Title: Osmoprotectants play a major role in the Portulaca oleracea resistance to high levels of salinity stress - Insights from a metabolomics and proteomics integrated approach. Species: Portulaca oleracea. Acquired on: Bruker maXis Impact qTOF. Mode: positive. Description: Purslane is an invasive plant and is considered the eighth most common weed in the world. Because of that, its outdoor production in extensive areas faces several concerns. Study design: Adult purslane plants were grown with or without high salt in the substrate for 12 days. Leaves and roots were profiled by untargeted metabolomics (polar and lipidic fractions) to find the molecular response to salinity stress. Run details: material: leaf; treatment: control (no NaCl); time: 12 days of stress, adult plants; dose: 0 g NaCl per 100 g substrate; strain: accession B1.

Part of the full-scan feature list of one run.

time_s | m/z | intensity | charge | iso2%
1026 | 104.0 | 3.0e3 | - | -
1026 | 116.5 | 2.5e3 | - | -
1026 | 200.0 | 2.4e3 | - | -
1026 | 289.9 | 2.4e3 | - | -
1026 | 107.5 | 2.3e3 | - | -
1026 | 179.0 | 2.2e3 | - | -
1026 | 79.5 | 2.2e3 | - | -
1026 | 77.5 | 1.9e3 | - | -
1026 | 138.0 | 1.9e3 | - | -
1026 | 161.0 | 1.9e3 | - | -
1026 | 278.9 | 1.8e3 | - | -
1026 | 79.5 | 1.5e3 | - | -
1026 | 266.9 | 1.4e3 | - | -
1027 | 94.9 | 1.8e3 | - | -
1027 | 170.0 | 1.4e3 | - | -
1027 | 176.0 | 1.4e3 | - | -
1027 | 115.5 | 2.3e3 | - | -
1027 | 105.5 | 2.2e3 | - | -
1027 | 178.0 | 1.6e3 | - | -
1027 | 318.9 | 1.5e3 | - | -
1027 | 197.0 | 2.3e3 | - | -
1027 | 238.4 | 2.2e3 | - | -
1027 | 299.9 | 2.0e3 | - | -
1027 | 94.0 | 1.4e3 | - | -
1028 | 253.0 | 1.8e3 | - | -
1028 | 151.9 | 2.3e3 | - | -
1028 | 184.0 | 1.7e3 | - | -
1028 | 271.9 | 1.5e3 | - | -
1029 | 318.9 | 3.0e3 | - | -
1029 | 276.9 | 2.1e3 | - | -
1029 | 336.9 | 1.3e3 | - | -
1029 | 258.9 | 1.3e3 | - | -
1030 | 121.1 | 2.8e3 | - | -
1030 | 277.9 | 1.4e3 | - | -
1030 | 231.9 | 1.5e3 | - | -
1031 | 191.0 | 1.4e3 | - | -
1031 | 167.0 | 1.4e3 | - | -
1031 | 172.0 | 2.2e3 | - | -
1031 | 109.0 | 1.9e3 | - | -
1031 | 145.0 | 1.4e3 | - | -
1032 | 204.0 | 2.4e3 | - | -
1032 | 225.1 | 1.7e3 | - | -
1032 | 282.9 | 2.6e3 | - | -
1032 | 202.0 | 1.4e3 | - | -
1033 | 276.9 | 3.2e3 | - | -
1033 | 177.0 | 2.6e3 | - | -
1033 | 161.0 | 2.2e3 | - | -
1033 | 103.0 | 1.7e3 | - | -
1033 | 258.9 | 1.6e3 | - | -
1034 | 155.0 | 1.7e3 | - | -
1034 | 115.0 | 1.8e3 | - | -
1034 | 246.9 | 2.9e3 | - | -
1034 | 158.0 | 2.7e3 | - | -
1034 | 130.0 | 1.3e3 | - | -
1035 | 204.0 | 3.1e3 | - | -
1035 | 275.9 | 2.0e3 | - | -
1035 | 200.0 | 2.5e3 | - | -
1035 | 381.8 | 1.7e3 | - | -
1035 | 287.9 | 3.2e3 | - | -
1035 | 172.0 | 3.1e3 | - | -
1035 | 295.9 | 3.1e3 | - | -
1035 | 426.8 | 2.2e3 | - | -
1036 | 338.0 | 2.9e3 | - | -
1036 | 103.0 | 1.5e3 | - | -
1036 | 237.0 | 1.3e3 | - | -
1037 | 104.5 | 3.1e3 | - | -
1037 | 313.9 | 1.9e3 | - | -
1037 | 147.0 | 1.7e3 | - | -
1037 | 151.9 | 2.9e3 | - | -
1037 | 149.0 | 2.4e3 | - | -
1037 | 326.9 | 1.5e3 | - | -
1038 | 190.0 | 3.0e3 | - | -
1038 | 167.0 | 2.4e3 | - | -
1038 | 191.0 | 2.0e3 | - | -
1038 | 149.0 | 1.5e3 | - | -
1038 | 172.0 | 2.9e3 | - | -
1039 | 204.0 | 3.1e3 | - | -
1039 | 149.0 | 1.9e3 | - | -
1039 | 225.1 | 1.3e3 | - | -
1040 | 121.1 | 3.0e3 | - | -
1040 | 271.9 | 1.3e3 | - | -
1040 | 172.0 | 2.7e3 | - | -
1041 | 176.0 | 2.2e3 | - | -
1041 | 241.9 | 3.2e3 | - | -
1042 | 184.0 | 1.7e3 | - | -
1042 | 231.9 | 1.7e3 | - | -
1042 | 115.0 | 1.4e3 | - | -
1042 | 202.0 | 1.7e3 | - | -
1043 | 112.0 | 1.4e3 | - | -
1043 | 200.0 | 2.1e3 | - | -
1044 | 295.9 | 2.5e3 | - | -
1044 | 196.0 | 2.7e3 | - | -
1044 | 115.0 | 1.4e3 | - | -
1044 | 179.0 | 2.1e3 | - | -
1045 | 426.8 | 1.9e3 | - | -
1045 | 161.0 | 1.5e3 | - | -
1045 | 287.9 | 1.8e3 | - | -
1046 | 295.9 | 2.4e3 | - | -
1047 | 194.1 | 1.9e3 | - | -
1047 | 102.1 | 3.1e3 | - | -
1047 | 305.9 | 2.2e3 | - | -
1047 | 471.8 | 1.6e3 | - | -
1047 | 246.9 | 1.5e3 | - | -
1048 | 275.9 | 2.1e3 | - | -
1048 | 264.9 | 2.2e3 | - | -
1049 | 174.0 | 2.2e3 | - | -
1049 | 103.1 | 2.0e3 | - | -
1049 | 381.8 | 1.2e3 | - | -
1049 | 280.9 | 1.7e3 | - | -
1049 | 194.1 | 1.5e3 | - | -
1052 | 161.0 | 1.5e3 | - | -
1052 | 282.9 | 1.5e3 | - | -
1053 | 172.0 | 2.8e3 | - | -
1054 | 98.0 | 2.5e3 | - | -
1054 | 237.0 | 1.4e3 | - | -
1055 | 157.0 | 1.2e3 | - | -
1056 | 96.5 | 1.8e3 | - | -
1056 | 141.0 | 1.5e3 | - | -
1058 | 119.1 | 1.7e3 | - | -
1058 | 149.0 | 1.8e3 | - | -
1059 | 103.1 | 1.7e3 | - | -
1060 | 140.0 | 1.4e3 | - | -
1063 | 295.9 | 1.4e3 | - | -
1064 | 98.0 | 2.5e3 | - | -
1065 | 149.0 | 1.6e3 | - | -
1067 | 164.0 | 1.7e3 | - | -
1068 | 119.1 | 1.8e3 | - | -
1069 | 149.0 | 1.9e3 | - | -
1072 | 149.0 | 1.7e3 | - | -
1073 | 119.1 | 1.7e3 | - | -
1074 | 105.0 | 1.8e3 | - | -
1075 | 96.5 | 1.5e3 | - | -
1078 | 149.0 | 2.2e3 | - | -
1078 | 119.1 | 2.0e3 | - | -
1081 | 78.0 | 1.6e3 | - | -
1081 | 196.0 | 1.5e3 | - | -
1082 | 149.0 | 1.8e3 | - | -
1082 | 90.9 | 1.3e3 | - | -
1086 | 196.0 | 1.1e3 | - | -
1087 | 149.0 | 1.9e3 | - | -
1090 | 105.0 | 1.8e3 | - | -
1091 | 187.0 | 1.4e3 | - | -
1095 | 96.5 | 1.7e3 | - | -
1098 | 187.0 | 1.3e3 | - | -
1098 | 119.1 | 2.0e3 | - | -
1099 | 131.0 | 1.5e3 | - | -
1101 | 96.5 | 1.4e3 | - | -
1101 | 187.0 | 1.2e3 | - | -
1102 | 103.1 | 2.4e3 | - | -
1102 | 105.0 | 2.1e3 | - | -
1104 | 219.0 | 1.3e3 | - | -
1105 | 96.5 | 1.5e3 | - | -
1107 | 119.1 | 1.4e3 | - | -
1108 | 172.0 | 1.2e3 | - | -
1109 | 178.0 | 1.3e3 | - | -
1112 | 119.1 | 1.3e3 | - | -
1113 | 96.5 | 1.5e3 | - | -
1119 | 135.9 | 1.5e3 | - | -
1122 | 102.1 | 2.0e3 | - | -
1123 | 97.0 | 1.5e3 | - | -
1127 | 119.1 | 1.8e3 | - | -
1127 | 96.5 | 1.7e3 | - | -
1135 | 96.5 | 1.4e3 | - | -
1139 | 132.0 | 1.4e3 | - | -
1140 | 103.1 | 2.0e3 | - | -
1141 | 98.5 | 2.1e3 | - | -
1142 | 175.0 | 1.2e3 | - | -
1142 | 114.0 | 1.9e3 | - | -
1144 | 105.0 | 1.8e3 | - | -
1145 | 205.0 | 1.6e3 | - | -
1147 | 98.5 | 1.4e3 | - | -
1149 | 175.0 | 1.6e3 | - | -
1151 | 105.0 | 2.0e3 | - | -
1153 | 98.5 | 1.2e3 | - | -
1155 | 205.0 | 1.4e3 | - | -
1157 | 102.1 | 1.3e3 | - | -
1157 | 175.0 | 1.1e3 | - | -
1158 | 119.1 | 1.7e3 | - | -
1161 | 238.0 | 1.6e3 | - | -
1165 | 119.1 | 1.1e3 | - | -
1165 | 205.0 | 1.6e3 | - | -
1169 | 220.0 | 1.9e3 | - | -
1173 | 238.0 | 1.6e3 | - | -
1175 | 102.1 | 1.6e3 | - | -
1176 | 205.0 | 1.5e3 | - | -
1178 | 220.0 | 1.7e3 | - | -
1178 | 175.0 | 1.3e3 | - | -
1182 | 205.0 | 1.0e3 | - | -
1187 | 96.5 | 1.4e3 | - | -
1188 | 238.0 | 1.3e3 | - | -
1192 | 220.0 | 1.5e3 | - | -
1193 | 238.0 | 1.5e3 | - | -
1193 | 87.0 | 1.4e3 | - | -
1193 | 96.5 | 1.5e3 | - | -
1200 | 238.0 | 1.3e3 | - | -
1202 | 96.5 | 1.6e3 | - | -
